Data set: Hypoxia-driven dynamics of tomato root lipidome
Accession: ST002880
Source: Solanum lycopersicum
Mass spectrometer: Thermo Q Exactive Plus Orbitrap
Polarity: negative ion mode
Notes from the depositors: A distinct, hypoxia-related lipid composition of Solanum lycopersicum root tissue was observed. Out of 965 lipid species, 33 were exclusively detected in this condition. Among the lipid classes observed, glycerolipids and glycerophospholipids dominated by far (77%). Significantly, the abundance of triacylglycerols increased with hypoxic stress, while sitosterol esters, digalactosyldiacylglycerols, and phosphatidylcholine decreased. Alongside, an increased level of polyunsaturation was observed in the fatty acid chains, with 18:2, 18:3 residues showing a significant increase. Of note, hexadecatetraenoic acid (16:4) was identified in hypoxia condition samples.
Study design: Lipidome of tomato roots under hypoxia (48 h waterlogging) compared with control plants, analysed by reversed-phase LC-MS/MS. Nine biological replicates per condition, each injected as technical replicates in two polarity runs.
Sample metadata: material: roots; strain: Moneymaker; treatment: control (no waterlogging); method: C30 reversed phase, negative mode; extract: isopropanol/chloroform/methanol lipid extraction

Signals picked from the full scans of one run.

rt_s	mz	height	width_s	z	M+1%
110	142.9277	5.0e5	5	-	-
110	131.9143	3.4e5	18	-	-
110	133.9223	3.3e5	115	-	-
110	353.2003	2.6e5	13	1	22
110	112.9883	1.1e5	61	-	-
110	112.9462	1.0e5	7	-	-
110	134.9205	9.5e4	23	-	-
110	222.1575	7.0e4	17	-	-
110	144.9282	6.6e4	83	-	-
112	113.0232	1.4e5	8	-	-
112	158.9898	7.9e4	117	-	-
113	112.9801	1.2e5	11	-	-
113	112.9803	1.0e5	13	-	-
114	131.9143	3.0e5	4	-	-
114	100.9245	2.8e5	4	-	-
114	112.9449	1.1e5	6	-	-
116	101.9399	2.1e5	72	-	-
116	507.2727	6.4e4	18	-	-
118	142.9277	4.4e5	5	-	-
119	100.9244	3.0e5	6	-	-
119	112.9457	8.1e4	4	-	-
120	293.1965	1.5e5	18	-	-
120	587.3656	1.3e5	9	-	-
121	393.1044	8.3e4	11	1	26
121	305.2156	4.8e5	35	1	23
121	293.0157	1.0e5	7	1	16
122	526.3148	1.8e5	27	-	-
122	609.3475	6.3e4	10	1	47
122	112.9447	8.1e4	3	-	-
123	112.9808	9.1e4	8	-	-
123	293.3397	8.6e4	5	-	-
124	113.0226	1.0e5	5	-	-
125	132.8666	1.3e5	3	-	-
125	134.8637	7.8e4	3	-	-
125	225.8968	6.5e4	3	-	-
128	438.2625	2.0e5	20	1	26
128	113.0225	9.3e4	3	-	-
128	134.9205	6.4e4	6	-	-
129	113.0232	9.3e4	4	-	-
132	142.9278	4.7e5	6	-	-
132	113.9248	3.6e5	8	-	-
132	112.9805	9.0e4	8	-	-
132	112.9452	7.5e4	6	-	-
132	250.1447	1.6e5	21	-	-
135	118.9228	5.3e5	40	-	-
135	142.9278	4.6e5	9	-	-
135	100.9245	3.1e5	7	-	-
135	131.9143	2.7e5	3	-	-
135	571.2887	2.2e5	19	-	-
135	383.1864	1.8e5	30	1	26
135	112.9803	9.2e4	9	-	-
136	113.9248	3.6e5	7	-	-
136	113.0228	1.1e5	3	-	-
136	134.9205	8.0e4	69	-	-
140	149.9357	3.2e5	41	1	3
140	100.9245	3.0e5	3	-	-
140	147.9200	7.6e4	59	-	-
140	144.9172	6.6e4	15	-	-
141	113.0228	1.1e5	5	-	-
142	131.9143	2.7e5	6	-	-
143	113.9248	3.8e5	5	-	-
143	100.9245	3.2e5	3	-	-
143	112.9803	9.3e4	12	-	-
143	115.9153	6.2e4	18	-	-
143	101.9399	2.0e5	27	-	-
145	142.9277	4.0e5	10	-	-
145	319.2311	2.1e5	25	-	-
145	206.9720	1.1e5	50	-	-
146	100.9245	2.5e5	3	-	-
146	112.9804	9.0e4	10	-	-
146	113.9248	3.5e5	9	-	-
147	131.9143	2.8e5	3	-	-
148	293.1759	9.5e4	17	-	-
151	130.9276	1.3e5	8	-	-
151	112.9803	9.4e4	11	-	-
151	483.2727	1.4e5	24	-	-
153	339.1998	3.3e5	37	1	21
153	100.9244	2.8e5	5	-	-
153	337.2055	2.5e5	14	-	-
153	117.9177	2.1e5	8	-	-
153	328.0984	6.7e4	21	-	-
155	113.9248	3.4e5	4	-	-
155	112.9450	8.5e4	5	-	-
157	344.0932	1.6e5	20	-	-
158	113.9248	3.0e5	3	-	-
158	585.3043	8.7e4	21	-	-
161	142.9278	3.9e5	8	-	-
161	117.9177	2.0e5	5	-	-
161	130.9277	1.4e5	19	-	-
162	100.9245	3.0e5	7	-	-
162	131.9143	2.9e5	10	-	-
162	163.8963	1.7e5	114	-	-
162	241.9133	1.6e5	99	-	-
162	566.3461	1.1e5	30	1	38
162	112.9800	9.8e4	6	-	-
162	113.0229	1.1e5	13	-	-
163	142.9278	4.1e5	6	-	-
163	149.9357	3.0e5	8	-	-
163	171.9459	1.7e5	127	-	-
163	174.9253	1.1e5	100	-	-
163	248.9602	7.2e4	35	-	-
164	113.9248	3.6e5	5	-	-
166	100.9245	2.6e5	4	-	-
167	112.9805	9.6e4	12	-	-
168	113.9248	3.4e5	3	-	-
168	131.9143	2.8e5	4	-	-
169	113.9248	3.8e5	4	-	-
170	142.9278	4.1e5	6	-	-
170	100.9245	3.0e5	3	-	-
171	112.9805	8.4e4	9	-	-
171	149.9357	2.9e5	3	1	4
171	381.2316	1.5e5	11	-	-
171	112.9803	8.1e4	9	-	-
171	112.9458	7.9e4	9	-	-
172	131.9143	3.0e5	5	-	-
176	113.0228	1.0e5	3	-	-
176	149.9357	2.9e5	4	-	-
176	112.9804	9.2e4	11	-	-
177	142.9278	4.0e5	5	-	-
177	572.3839	9.2e4	12	-	-
177	112.9449	7.9e4	3	-	-
180	497.2885	6.9e4	13	-	-
180	444.1246	7.0e4	17	1	29
181	113.9248	3.8e5	12	-	-
181	117.9177	2.4e5	17	-	-
181	113.0229	8.8e4	3	-	-
182	142.9278	4.2e5	3	-	-
182	100.9245	3.1e5	5	-	-
182	131.9143	2.9e5	6	-	-
182	187.9258	1.0e5	217	-	-
183	112.9807	8.2e4	7	-	-
183	478.2939	6.3e4	10	-	-
183	112.9452	7.3e4	11	-	-
184	425.2580	9.6e4	10	1	29
184	144.9281	6.5e4	4	-	-
185	484.3315	1.8e5	14	-	-
185	487.3438	1.1e5	14	-	-
185	112.9802	8.3e4	6	-	-
186	142.9278	5.0e5	5	-	-
186	295.2278	1.5e5	12	1	21
187	113.9248	4.2e5	8	-	-
187	100.9245	3.5e5	7	-	-
187	821.4177	1.1e5	12	1	39
187	117.9237	8.0e4	51	-	-
187	144.9164	7.1e4	14	-	-
187	115.9153	6.5e4	10	-	-
189	113.0228	8.6e4	6	-	-
189	131.9143	3.4e5	4	-	-
189	117.9177	2.5e5	19	-	-
190	130.9277	1.3e5	12	-	-
190	524.2993	8.3e4	10	-	-
191	100.9245	2.9e5	8	-	-
191	213.9181	1.5e5	149	-	-
191	121.0281	1.2e5	29	-	-
191	134.8934	2.8e5	16	-	-
191	145.0494	2.0e5	38	-	-
191	165.8934	6.6e4	36	-	-
193	265.1809	5.3e5	17	-	-
193	131.9143	2.9e5	10	-	-
193	190.9275	1.8e5	64	-	-
193	718.4302	8.5e4	9	1	48
194	257.9084	4.2e5	106	-	-
194	134.8935	2.4e5	3	-	-
194	101.9400	2.2e5	41	-	-
194	113.0232	7.4e4	2	-	-
195	147.9200	7.6e4	91	-	-
196	266.1843	1.0e5	16	-	-
196	113.9248	3.9e5	2	-	-
196	113.0227	8.0e4	4	-	-
199	113.9249	3.7e5	6	-	-
201	113.0232	8.0e4	4	-	-
201	200.8507	6.7e4	95	-	-
203	130.9277	1.4e5	20	-	-
204	144.9165	6.7e4	11	-	-
204	134.9205	8.4e4	10	-	-
207	142.9278	4.8e5	23	-	-
207	113.9249	4.0e5	10	-	-
207	100.9245	3.2e5	6	-	-
208	131.9144	3.2e5	6	-	-
208	113.0228	8.4e4	4	-	-
209	112.9804	6.3e4	5	-	-
211	119.9230	8.6e4	113	-	-
211	117.9177	2.5e5	12	-	-
211	144.9165	6.5e4	7	-	-
211	112.9448	6.3e4	13	-	-
213	101.9400	2.1e5	35	-	-
213	100.9245	3.4e5	3	-	-
213	131.9143	2.8e5	2	-	-
213	112.9803	7.3e4	6	-	-
214	149.9357	3.8e5	44	-	-
214	113.0229	9.9e4	12	-	-
214	115.9149	6.4e4	5	-	-
214	117.9177	2.6e5	3	-	-
215	101.9323	2.5e5	19	-	-
215	142.9278	4.5e5	4	-	-
216	145.0494	1.8e5	4	-	-
216	121.0281	1.1e5	55	-	-
216	134.8934	3.1e5	8	-	-
216	112.9808	6.8e4	5	-	-
218	131.9144	3.0e5	5	-	-
220	142.9278	4.5e5	6	-	-
220	835.4337	8.5e4	14	-	-
222	134.9206	8.9e4	17	-	-
222	117.9349	3.5e5	175	-	-
222	112.9802	7.6e4	18	-	-
222	115.9151	6.6e4	13	-	-
223	130.9277	1.4e5	15	-	-
223	134.8934	3.2e5	8	-	-
223	101.9227	1.2e5	180	-	-
223	112.9451	7.0e4	8	-	-
224	131.9144	3.3e5	9	-	-
225	117.9177	2.7e5	10	-	-
225	142.9278	5.0e5	13	-	-
225	113.9249	4.3e5	12	-	-
225	149.9357	3.7e5	6	1	3
225	100.9245	3.4e5	11	-	-
225	145.0495	1.6e5	11	-	-
225	144.9164	7.5e4	32	-	-
227	113.9249	3.7e5	5	-	-
227	117.9177	2.4e5	2	-	-
227	134.9205	8.0e4	17	-	-
228	100.9245	3.1e5	5	-	-
228	131.9144	3.3e5	4	-	-
228	422.1403	2.2e5	21	1	29
228	112.9803	8.9e4	12	-	-
228	117.9237	7.3e4	32	-	-
229	112.9802	6.8e4	7	-	-
230	131.9144	2.8e5	3	-	-
231	271.2280	2.3e5	23	-	-
232	113.9248	3.8e5	3	-	-
235	100.9245	2.9e5	4	-	-
235	113.9249	3.8e5	4	-	-
237	117.9177	2.4e5	2	-	-
238	142.9278	4.9e5	4	-	-
238	113.9248	3.9e5	4	-	-
238	149.9357	3.6e5	15	-	-
238	100.9245	3.1e5	6	-	-
238	115.9151	6.3e4	14	-	-
240	146.9302	7.8e4	118	-	-
241	131.9143	2.8e5	4	-	-
241	117.9177	2.5e5	5	-	-
241	112.9808	6.4e4	3	-	-
243	112.9800	7.4e4	10	-	-
243	144.9166	7.0e4	6	-	-
243	131.9143	2.9e5	3	-	-
243	130.9277	1.4e5	19	-	-
243	113.0228	8.8e4	2	-	-
243	134.9205	7.8e4	7	-	-
243	737.3968	7.5e4	12	-	-
243	115.9151	6.6e4	13	-	-
245	149.9357	3.2e5	3	1	5
246	113.9250	3.4e5	3	-	-
246	372.1245	2.2e5	12	1	20
246	130.9277	1.3e5	2	-	-
246	327.1269	7.1e4	12	-	-
247	100.9245	2.9e5	3	-	-
248	131.9143	2.8e5	3	-	-
248	149.9357	3.4e5	4	-	-
249	142.9278	4.8e5	10	-	-
250	100.9245	3.0e5	2	-	-
250	131.9143	2.9e5	3	-	-
250	144.9163	6.7e4	14	-	-
252	134.9205	7.1e4	5	-	-
255	117.9177	3.0e5	11	-	-
255	112.9802	6.8e4	9	-	-
255	142.9278	5.2e5	12	-	-
255	113.9248	4.5e5	14	-	-
255	100.9245	3.6e5	4	-	-
255	134.8934	3.3e5	5	-	-
255	130.9277	1.4e5	9	-	-
256	149.9357	4.1e5	10	1	3
256	131.9143	3.1e5	5	-	-
256	190.9204	2.2e5	283	1	19
256	144.9282	7.0e4	85	-	-
256	144.9173	6.8e4	5	-	-
256	134.9205	7.9e4	4	-	-
257	101.9400	2.3e5	85	-	-
257	146.9265	1.3e5	281	-	-
258	112.9448	6.2e4	11	-	-
259	113.0230	8.6e4	4	-	-
260	568.3620	9.8e4	13	-	-
260	115.9151	7.1e4	14	-	-
260	112.9804	6.9e4	6	-	-
261	149.9357	3.6e5	10	-	-
261	100.9245	3.1e5	3	-	-
261	101.9323	2.3e5	39	-	-
261	144.9165	7.3e4	11	-	-
261	117.9177	2.5e5	6	-	-
261	304.8984	1.0e5	100	-	-
261	121.0281	9.8e4	13	-	-
262	131.9143	3.0e5	8	-	-
264	134.9205	8.3e4	3	-	-
266	117.9177	2.8e5	10	-	-
266	113.9248	4.4e5	10	-	-
266	100.9245	3.0e5	3	-	-
266	114.9327	2.5e5	111	-	-
266	112.9803	7.0e4	8	-	-
267	100.9245	3.3e5	1	-	-
268	134.8936	2.9e5	2	-	-
269	147.9200	8.2e4	51	-	-
270	480.3095	1.3e5	11	1	22
270	130.9277	1.6e5	17	-	-
270	134.9205	8.7e4	11	-	-
272	142.9278	5.1e5	12	-	-
272	112.9804	7.1e4	10	-	-
274	100.9245	3.7e5	2	-	-
274	144.9163	8.1e4	17	-	-
274	115.9153	6.7e4	11	-	-
275	113.9248	4.2e5	2	-	-
275	131.9144	3.1e5	5	-	-
275	117.9177	2.9e5	9	-	-
275	117.9349	4.0e5	11	-	-
276	113.9249	4.4e5	3	-	-
276	112.9804	1.1e5	9	-	-
276	149.9357	3.2e5	3	-	-
276	113.0230	1.2e5	3	-	-
276	112.9805	1.1e5	7	-	-
276	112.9443	8.2e4	2	-	-
276	144.9169	6.7e4	9	-	-
277	142.9278	4.7e5	4	-	-
277	144.9166	6.6e4	14	-	-
277	100.9245	3.2e5	4	-	-
277	112.9893	9.0e4	7	-	-
277	115.9597	6.5e4	10	1	15
278	113.9248	4.4e5	6	-	-
278	102.9305	6.8e4	14	-	-
280	113.0230	1.3e5	5	-	-
280	134.8935	2.4e5	2	-	-
281	117.9349	3.4e5	3	-	-
281	101.9227	9.0e4	19	-	-
281	158.9897	7.1e4	13	-	-
282	112.9801	1.1e5	7	-	-
284	134.8935	2.8e5	2	-	-
285	117.9349	4.3e5	13	-	-
285	117.9177	2.4e5	4	-	-
285	113.0232	1.3e5	6	-	-
285	121.0281	1.2e5	68	-	-
287	142.9278	4.3e5	6	-	-
287	100.9245	2.7e5	2	-	-
288	149.9357	3.5e5	14	1	2
288	131.9143	3.0e5	6	-	-
288	117.9177	3.0e5	12	-	-
288	100.9245	2.9e5	2	-	-
289	112.9457	1.3e5	12	-	-
289	112.9800	1.2e5	8	-	-
291	112.9446	1.0e5	4	-	-
292	113.9248	4.3e5	10	-	-
292	113.0241	8.5e4	2	-	-
293	156.9799	4.6e5	26	1	5
293	142.9278	4.0e5	4	-	-
293	113.9248	4.0e5	4	-	-
293	349.2418	1.4e5	10	1	23
293	112.9874	1.2e5	14	-	-
293	428.1870	9.2e4	13	-	-
294	134.8933	3.9e5	8	-	-
294	112.9803	1.4e5	18	-	-
294	113.9875	3.9e5	2	-	-
294	112.9808	1.2e5	6	-	-
295	113.0225	1.4e5	8	-	-
295	115.9151	6.4e4	6	-	-
295	375.2752	6.2e4	10	-	-
295	114.9885	8.8e4	31	-	-
295	131.9143	2.8e5	10	-	-
296	158.9677	6.4e4	8	-	-
297	379.1581	2.7e5	10	-	-
297	279.2329	9.1e4	10	1	25
297	113.9875	3.9e5	19	-	-
298	146.9222	9.6e4	12	-	-
298	380.1649	6.2e4	5	1	18
299	226.9780	4.5e5	41	-	-
299	149.9357	3.8e5	9	1	3
299	113.0230	1.5e5	5	-	-
299	248.9602	1.2e5	21	-	-
299	158.9897	8.9e4	5	-	-
299	408.1608	6.6e4	8	-	-
299	176.9123	1.1e5	2	-	-
299	112.9446	1.0e5	9	-	-
300	117.9349	3.8e5	8	-	-
301	100.9245	3.0e5	7	-	-
302	112.9808	1.0e5	2	-	-
302	115.9158	6.5e4	3	-	-
303	386.1403	1.4e5	10	-	-
303	113.0235	8.6e4	4	-	-
303	144.9165	6.4e4	9	-	-
303	115.9151	6.3e4	10	-	-
304	113.9248	4.1e5	9	-	-
304	100.9245	3.1e5	4	-	-
304	149.9357	3.3e5	6	-	-
306	134.9205	8.6e4	31	-	-
307	100.9245	2.9e5	2	-	-
308	113.0228	1.1e5	2	-	-
308	115.9593	6.2e4	16	-	-
309	144.9166	7.9e4	10	-	-
309	142.9278	4.9e5	12	1	3
309	113.9248	4.7e5	4	-	-
309	146.9206	2.6e5	268	-	-
309	101.9323	2.6e5	68	-	-
309	101.9227	9.7e4	82	-	-
310	117.9349	4.4e5	7	-	-
310	133.9223	3.8e5	193	-	-
